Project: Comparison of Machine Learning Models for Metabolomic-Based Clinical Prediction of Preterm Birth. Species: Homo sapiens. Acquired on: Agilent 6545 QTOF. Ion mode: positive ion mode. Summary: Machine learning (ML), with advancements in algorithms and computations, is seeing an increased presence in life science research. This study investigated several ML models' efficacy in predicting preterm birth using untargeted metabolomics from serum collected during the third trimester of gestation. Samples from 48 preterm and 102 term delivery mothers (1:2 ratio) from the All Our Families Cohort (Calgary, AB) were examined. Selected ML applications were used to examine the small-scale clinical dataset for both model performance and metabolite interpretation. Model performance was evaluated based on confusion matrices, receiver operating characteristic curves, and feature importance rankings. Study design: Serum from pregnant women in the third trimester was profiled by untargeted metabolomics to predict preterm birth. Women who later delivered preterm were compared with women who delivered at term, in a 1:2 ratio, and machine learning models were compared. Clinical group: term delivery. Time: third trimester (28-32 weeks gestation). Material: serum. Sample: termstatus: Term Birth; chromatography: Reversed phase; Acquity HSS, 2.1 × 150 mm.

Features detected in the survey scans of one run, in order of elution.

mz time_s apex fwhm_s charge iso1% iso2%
498.308 500 7.0e2 10 - - -
305.209 500 5.8e2 6 - - -
681.436 500 4.4e2 14 - - -
313.234 501 5.5e2 3 - - -
498.810 501 4.6e2 9 - - -
412.320 501 5.4e2 5 - - -
476.295 502 6.5e2 11 - - -
520.822 502 4.4e2 8 - - -
235.130 502 4.0e2 4 - - -
208.066 502 4.1e2 4 - - -
224.604 502 2.6e3 4 2 25 -
279.192 502 1.2e3 10 - - -
476.186 502 9.7e2 4 - - -
233.591 502 7.3e2 5 - - -
637.410 502 7.0e2 15 - - -
453.179 503 1.3e3 4 - - -
388.199 503 1.1e3 3 2 55 -
459.195 503 9.6e2 3 - - -
255.157 503 8.7e2 3 - - -
175.112 503 6.6e2 5 - - -
333.167 503 6.5e2 3 - - -
470.168 503 4.7e2 3 - - -
468.144 503 4.1e2 2 - - -
221.117 503 1.2e3 3 - - -
593.386 503 1.2e3 11 - - -
232.590 503 1.1e3 4 2 33 -
199.094 503 6.4e2 4 - - -
291.156 503 5.4e2 9 - - -
449.167 503 4.7e2 3 - - -
342.176 503 4.6e2 2 - - -
203.107 503 4.1e2 2 - - -
262.143 503 1.2e3 4 - - -
178.581 503 1.0e3 4 2 37 -
208.099 503 4.3e2 5 - - -
347.182 504 6.3e2 4 - - -
367.172 504 2.5e3 4 1 20 -
339.154 504 1.6e3 3 - - -
315.135 504 1.4e3 3 2 29 -
531.219 504 1.4e3 3 1 26 -
450.320 504 1.1e3 4 - - -
472.302 504 9.5e2 4 - - -
233.153 504 9.4e2 4 - - -
374.163 504 8.2e2 4 - - -
463.232 504 6.0e2 3 - - -
181.039 504 6.0e2 4 - - -
121.029 504 5.8e2 3 - - -
307.048 505 2.7e3 4 1 14 -
275.161 505 1.9e3 11 - - -
269.172 505 1.4e3 4 - - -
242.070 505 1.2e3 3 2 34 -
114.502 505 9.7e2 4 - - -
93.989 505 8.0e2 3 - - -
340.023 505 5.8e2 4 - - -
159.525 505 5.0e2 4 - - -
324.039 505 5.2e2 4 - - -
180.038 505 4.4e2 4 - - -
172.052 505 1.1e3 4 - - -
137.523 505 9.1e2 4 - - -
231.136 506 4.8e2 4 - - -
549.359 506 1.5e3 11 1 31 -
276.165 506 4.3e2 5 - - -
337.197 506 4.3e2 10 - - -
251.126 506 7.3e2 4 - - -
454.282 506 5.7e2 12 - - -
379.208 507 6.7e2 4 - - -
255.099 507 6.8e2 4 - - -
437.192 508 8.4e2 4 - - -
505.333 508 2.0e3 11 1 24 -
445.199 508 5.3e2 12 - - -
89.008 509 4.1e2 2 - - -
333.203 509 2.2e3 4 1 18 -
439.229 509 1.2e3 5 1 28 -
96.961 509 8.3e2 114 - - -
343.208 509 4.1e2 3 - - -
219.175 510 7.9e2 4 - - -
432.268 510 4.2e2 12 - - -
337.161 510 1.0e3 4 - - -
489.302 510 1.3e3 6 1 25 -
561.359 510 1.0e3 8 - - -
456.351 510 4.2e2 8 - - -
128.951 511 1.6e3 130 - - -
461.307 511 2.4e3 10 1 25 -
363.177 511 1.6e3 4 1 18 -
562.363 511 4.5e2 4 - - -
339.177 512 2.3e3 4 1 18 -
231.136 512 1.6e3 4 - - -
121.088 512 1.3e3 4 - - -
306.208 512 5.5e2 9 - - -
122.096 513 1.3e3 4 - - -
297.177 513 1.1e3 4 - - -
483.255 513 4.6e2 7 - - -
90.008 513 4.3e2 17 - - -
269.208 513 1.2e3 4 - - -
305.208 514 2.2e3 8 - - -
321.166 515 1.8e3 4 - - -
335.182 515 1.0e3 12 - - -
418.285 515 5.2e2 9 - - -
615.380 515 5.0e2 10 - - -
489.110 515 4.1e2 7 - - -
473.146 515 1.6e3 8 - - -
451.163 515 1.3e3 8 - - -
249.146 515 8.4e2 4 - - -
186.185 515 8.0e2 7 - - -
495.127 515 4.6e2 8 - - -
305.172 515 4.2e2 13 - - -
186.957 516 1.2e3 126 - - -
323.146 516 9.1e2 4 - - -
315.156 516 5.3e2 4 - - -
417.281 516 2.1e3 9 - - -
286.143 517 6.0e2 3 - - -
593.370 517 5.7e2 7 - - -
347.182 517 4.7e2 4 - - -
308.125 517 6.5e2 3 - - -
265.572 517 5.2e2 8 - - -
195.583 518 4.5e2 2 - - -
469.287 518 4.1e2 12 - - -
329.004 518 7.6e2 6 - - -
348.989 519 2.1e3 5 - - -
327.008 519 7.0e2 6 - - -
307.223 519 5.7e2 9 - - -
98.984 519 5.9e2 7 - - -
289.177 519 5.7e2 4 - - -
350.986 519 1.8e3 5 - - -
261.145 519 6.3e2 5 - - -
317.136 519 4.5e2 2 - - -
352.983 520 6.2e2 4 - - -
571.355 520 5.1e2 11 2 72 -
373.255 520 7.9e2 5 - - -
417.224 520 6.8e2 4 - - -
237.184 520 5.1e2 6 - - -
339.213 520 5.1e2 4 - - -
269.172 521 2.4e3 4 1 12 -
255.195 521 7.1e2 7 - - -
345.203 522 9.3e2 5 - - -
258.279 522 6.1e2 7 - - -
271.190 522 5.4e2 4 - - -
327.156 522 4.0e2 3 - - -
257.174 522 7.0e2 3 - - -
221.151 522 2.5e3 8 - - -
333.202 522 6.2e2 5 - - -
517.276 522 5.8e2 4 - - -
447.274 522 5.8e2 15 - - -
184.591 522 5.5e2 3 - - -
549.344 522 5.2e2 12 - - -
527.328 522 4.9e2 13 - - -
361.258 523 2.3e3 3 1 19 -
343.247 523 2.2e3 3 1 20 -
425.261 523 7.2e2 12 2 42 -
200.106 523 1.2e3 3 - - -
277.140 523 8.4e2 4 - - -
293.136 523 4.6e2 4 - - -
664.422 523 8.1e2 7 - - -
265.140 524 1.0e3 4 - - -
304.299 524 7.2e2 5 - - -
324.216 524 6.8e2 4 - - -
179.107 524 5.8e2 5 - - -
363.177 524 1.7e3 3 1 20 -
355.148 524 4.2e2 2 - - -
195.583 525 1.5e3 4 - - -
235.167 525 1.1e3 8 - - -
403.247 527 8.1e2 14 - - -
329.229 527 2.5e3 5 1 17 -
237.146 527 7.6e2 5 - - -
426.299 527 4.3e2 4 - - -
505.316 528 4.6e2 9 - - -
407.182 528 1.1e3 4 1 24 -
313.164 528 8.3e2 4 - - -
393.285 528 6.3e2 4 - - -
376.259 528 5.5e2 4 - - -
195.138 528 4.2e2 2 - - -
386.253 528 1.5e3 4 1 21 -
351.216 528 1.2e3 4 - - -
295.153 528 1.1e3 4 - - -
369.226 528 5.7e2 4 - - -
381.234 529 7.4e2 12 - - -
739.479 529 5.1e2 13 - - -
224.604 529 4.6e2 3 - - -
221.117 529 4.5e2 3 - - -
695.453 529 1.0e3 11 1 40 -
163.586 530 1.4e3 4 - - -
453.245 530 7.9e2 4 - - -
357.203 530 7.4e2 5 - - -
279.156 530 8.4e2 6 - - -
331.141 530 6.0e2 5 - - -
431.261 530 4.4e2 3 - - -
468.307 530 4.3e2 3 - - -
777.393 530 1.8e3 3 1 36 -
233.587 531 2.6e3 4 - - -
254.100 531 1.6e3 4 2 26 -
241.573 531 4.1e2 3 - - -
339.213 531 1.9e3 4 1 21 -
795.359 531 1.4e3 2 1 36 -
404.219 531 1.3e3 4 1 25 -
432.250 531 8.5e2 4 - - -
425.148 531 8.1e2 4 - - -
285.107 531 4.2e2 3 - - -
172.169 531 2.3e3 4 1 12 -
181.076 531 4.9e2 5 - - -
234.149 531 4.9e2 5 - - -
160.563 532 8.7e2 4 - - -
